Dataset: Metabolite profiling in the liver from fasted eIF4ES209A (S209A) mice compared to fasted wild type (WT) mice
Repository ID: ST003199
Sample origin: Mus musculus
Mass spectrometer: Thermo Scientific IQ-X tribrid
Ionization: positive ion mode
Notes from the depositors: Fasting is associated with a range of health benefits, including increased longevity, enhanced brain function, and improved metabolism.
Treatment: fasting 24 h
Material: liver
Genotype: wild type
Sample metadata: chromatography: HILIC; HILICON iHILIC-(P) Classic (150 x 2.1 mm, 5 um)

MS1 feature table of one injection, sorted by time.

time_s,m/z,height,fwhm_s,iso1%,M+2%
571,132.077,1.1e5,38,-,-
571,160.097,1.0e5,119,-,-
571,127.039,8.3e4,8,-,-
571,261.037,8.1e4,9,-,-
571,225.016,7.7e4,9,-,-
571,870.493,6.7e4,13,-,-
572,243.027,5.1e4,6,-,-
572,328.596,5.0e4,8,-,-
572,375.115,4.9e4,8,-,-
572,205.118,4.3e4,8,-,-
574,327.597,5.5e5,9,26,-
574,940.052,6.1e4,14,-,-
574,904.205,5.9e4,11,-,-
575,277.103,1.2e5,8,-,-
575,571.000,1.0e5,9,29,-
575,148.097,5.6e4,11,-,-
575,627.950,5.5e4,9,-,-
577,311.102,4.8e5,9,10,-
577,334.125,1.3e5,8,-,-
577,290.099,7.4e4,11,-,-
577,139.018,4.6e4,24,-,-
577,319.162,4.4e4,9,-,-
579,308.081,1.1e5,8,-,-
579,263.088,7.9e4,9,-,-
579,783.647,6.3e4,28,-,-
579,319.114,6.3e4,9,-,-
580,260.197,2.2e5,11,14,-
580,428.038,1.6e5,14,-,-
580,233.125,1.3e5,9,-,-
580,88.112,8.1e4,152,-,-
580,98.096,6.9e4,14,-,-
580,870.718,4.6e4,22,-,-
582,192.050,5.2e5,8,6,-
582,484.277,2.1e5,11,26,-
582,903.936,7.2e4,14,-,-
583,766.064,6.0e4,9,-,-
583,273.148,4.9e4,13,-,-
585,292.114,2.8e5,9,11,-
585,262.140,9.3e4,9,-,-
585,249.072,6.7e4,9,-,-
